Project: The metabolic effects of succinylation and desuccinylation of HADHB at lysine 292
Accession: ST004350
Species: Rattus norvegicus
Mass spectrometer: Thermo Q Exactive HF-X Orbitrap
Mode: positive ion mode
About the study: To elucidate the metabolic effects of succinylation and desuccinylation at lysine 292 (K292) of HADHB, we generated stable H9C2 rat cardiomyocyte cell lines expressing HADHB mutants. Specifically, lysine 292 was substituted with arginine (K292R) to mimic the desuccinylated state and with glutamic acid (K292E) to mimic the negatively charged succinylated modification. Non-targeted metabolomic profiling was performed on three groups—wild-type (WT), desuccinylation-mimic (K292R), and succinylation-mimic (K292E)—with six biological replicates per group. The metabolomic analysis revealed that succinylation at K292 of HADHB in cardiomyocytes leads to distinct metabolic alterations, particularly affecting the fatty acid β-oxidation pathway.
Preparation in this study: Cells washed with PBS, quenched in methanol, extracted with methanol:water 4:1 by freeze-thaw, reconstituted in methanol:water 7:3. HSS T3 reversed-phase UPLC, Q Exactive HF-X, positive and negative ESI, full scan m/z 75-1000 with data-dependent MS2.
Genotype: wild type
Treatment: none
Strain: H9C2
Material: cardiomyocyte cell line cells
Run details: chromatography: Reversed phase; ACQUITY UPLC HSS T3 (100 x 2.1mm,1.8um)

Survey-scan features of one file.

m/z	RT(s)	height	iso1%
204.1366	123	1.8e6	-
139.9879	123	1.3e6	-
111.5224	123	1.3e6	-
315.0636	123	1.2e6	-
171.1379	123	1.1e6	-
112.8959	123	1.1e6	-
168.0651	123	7.5e5	-
461.2111	124	7.6e6	23
194.1177	124	5.4e6	-
178.5489	124	3.2e6	-
351.1662	124	1.9e6	-
203.1112	124	1.6e6	-
124.0870	124	1.4e6	-
309.1551	125	5.0e6	28
94.1038	125	1.9e6	-
397.8422	125	1.6e6	-
348.9904	125	1.2e6	-
218.9847	125	1.0e6	-
171.1006	125	1.0e6	-
255.8290	125	7.8e5	-
104.9929	125	9.1e6	-
194.0379	125	1.8e6	-
318.1652	125	1.5e6	-
290.1721	125	1.0e6	-
206.9917	125	9.8e5	-
520.1403	125	8.5e5	-
278.0989	126	2.7e6	-
186.9953	126	2.5e6	-
317.1137	126	1.6e6	-
348.1764	126	1.2e6	-
139.1233	126	1.2e6	-
123.1169	126	1.0e6	-
446.1199	126	9.9e5	-
205.0091	126	9.1e5	-
127.1233	126	8.9e5	-
284.0620	126	8.7e5	-
143.0811	126	7.8e5	-
255.4801	126	7.7e5	-
180.1360	127	4.8e6	28
187.0947	127	1.1e6	-
402.7274	127	1.0e6	-
187.0372	127	8.5e5	-
361.2080	127	8.4e5	-
424.7002	128	4.3e6	45
291.2522	128	2.1e6	-
272.1030	128	1.9e6	-
216.1396	128	1.7e6	-
308.1779	128	1.6e6	-
423.9056	128	1.5e6	69
253.1525	128	1.4e6	-
302.1954	128	1.2e6	-
308.4296	128	1.2e6	-
332.2179	128	1.1e6	-
336.1032	128	9.3e5	-
300.1921	128	2.9e6	-
296.1686	128	2.3e6	-
578.2989	128	1.7e6	-
268.8251	128	1.5e6	-
288.0872	128	1.1e6	-
217.1801	128	1.0e6	-
240.4486	128	8.8e5	-
274.0918	129	3.6e6	-
621.3234	129	1.4e6	144
268.9980	129	1.4e6	-
327.0081	130	7.0e6	-
516.2282	130	6.3e6	45
439.2214	130	4.9e6	35
268.1659	130	3.8e6	27
332.1823	130	2.6e6	-
255.1709	130	2.3e6	-
292.1027	130	2.2e6	-
147.0763	130	1.9e6	-
119.0856	130	1.4e6	-
352.1865	130	1.3e6	-
146.0270	130	1.1e6	-
89.0795	130	1.0e6	-
194.0669	130	9.8e5	-
161.0804	130	9.8e5	-
149.0963	130	8.9e5	-
158.9863	130	8.7e5	-
315.0142	130	8.2e5	-
98.5126	131	8.9e6	-
345.5206	131	7.2e6	55
250.0933	131	6.0e6	-
81.5211	131	5.8e6	-
392.1479	131	4.2e6	24
194.1394	131	2.9e6	-
320.1718	131	2.2e6	-
319.9208	131	1.8e6	-
115.0869	131	1.7e6	-
218.1385	131	1.5e6	-
472.1565	131	1.4e6	-
206.0405	131	1.2e6	-
144.9824	131	1.2e6	-
391.2004	131	1.2e6	-
153.0349	131	9.6e5	-
178.0863	131	9.2e5	-
287.5845	131	4.9e6	-
258.6626	131	2.1e6	-
169.9773	131	9.3e5	-
282.1191	132	3.4e6	-
349.7130	132	2.3e6	-
302.5070	132	2.2e6	-
274.1769	132	1.7e6	-
184.6186	132	1.2e6	-
139.9822	132	1.2e6	-
235.6701	133	8.0e6	33
111.0443	133	2.8e6	-
94.1040	133	1.6e6	-
192.0327	133	1.3e6	-
142.1226	133	1.1e6	-
169.1335	134	5.9e6	-
303.6843	134	5.1e6	50
154.1225	134	1.7e6	-
424.2073	134	1.6e6	-
313.2354	134	1.4e6	-
222.1121	134	1.4e6	-
207.0256	134	1.3e6	-
431.7247	134	1.2e6	-
102.6173	134	5.3e6	-
331.0024	134	3.0e6	-
134.0904	134	3.0e6	-
140.0021	134	2.8e6	-
264.1806	134	2.7e6	-
208.1161	134	1.8e6	-
102.1199	134	1.2e6	-
149.1124	135	6.8e6	-
157.0837	135	6.7e6	-
147.0989	135	6.4e6	-
419.2481	135	5.2e6	-
254.0919	135	4.0e6	-
94.0735	135	1.8e6	-
152.0164	135	1.8e6	-
111.0919	135	1.3e6	-
136.1063	136	9.4e6	-
137.1125	136	8.5e6	-
173.0790	136	8.1e6	-
149.0787	136	8.0e6	-
121.0841	136	6.5e6	-
123.0969	136	5.7e6	-
174.0848	136	5.4e6	-
175.0899	136	3.0e6	-
224.1282	136	2.9e6	-
245.6424	136	2.6e6	-
204.1366	136	2.3e6	-
610.1866	136	2.1e6	-
536.1648	136	1.8e6	-
162.1107	136	1.6e6	-
85.0653	136	1.4e6	-
142.0652	137	9.8e6	-
295.1299	137	9.1e6	17
115.0543	137	6.8e6	-
249.0607	137	6.0e6	-
367.1496	137	4.1e6	-
277.1183	137	3.5e6	-
299.1053	137	3.1e6	-
117.0704	137	2.5e6	-
120.0766	137	2.5e6	-
109.5218	137	2.4e6	-
136.1117	137	2.2e6	-
354.1673	137	2.1e6	-
117.0574	137	1.0e7	-
91.0549	137	9.0e6	-
160.0756	137	6.5e6	-
265.0851	137	2.6e6	-
165.0510	137	1.6e6	-
365.1939	138	4.1e6	52
243.0532	138	2.3e6	-
229.0994	138	2.1e6	-
94.1040	139	1.3e6	-
80.0500	140	1.1e7	-
196.1223	140	3.4e6	-
416.5258	140	2.6e6	-
281.1132	140	8.0e6	15
494.2592	140	3.9e6	-
253.1524	140	2.1e6	-
218.1387	140	1.6e6	-
142.0863	140	1.1e6	-
395.8071	141	5.9e6	-
233.0587	141	5.8e6	-
494.0058	141	3.4e6	84
396.0088	141	3.0e6	-
137.0152	141	2.9e6	-
112.0762	141	2.2e6	-
153.0771	141	2.0e6	-
192.0326	141	1.8e6	-
519.1361	141	1.7e6	-
195.1222	141	1.6e6	-
164.0423	141	1.6e6	-
262.1469	141	1.5e6	-
133.0970	141	1.1e6	-
268.9979	141	1.0e6	-
395.6086	142	8.4e6	-
395.4059	142	7.6e6	-
410.1056	142	3.5e6	-
143.0072	142	2.2e6	-
241.0738	142	2.1e6	-
315.0141	142	2.0e6	-
393.6948	142	1.9e6	-
567.0884	142	1.8e6	-
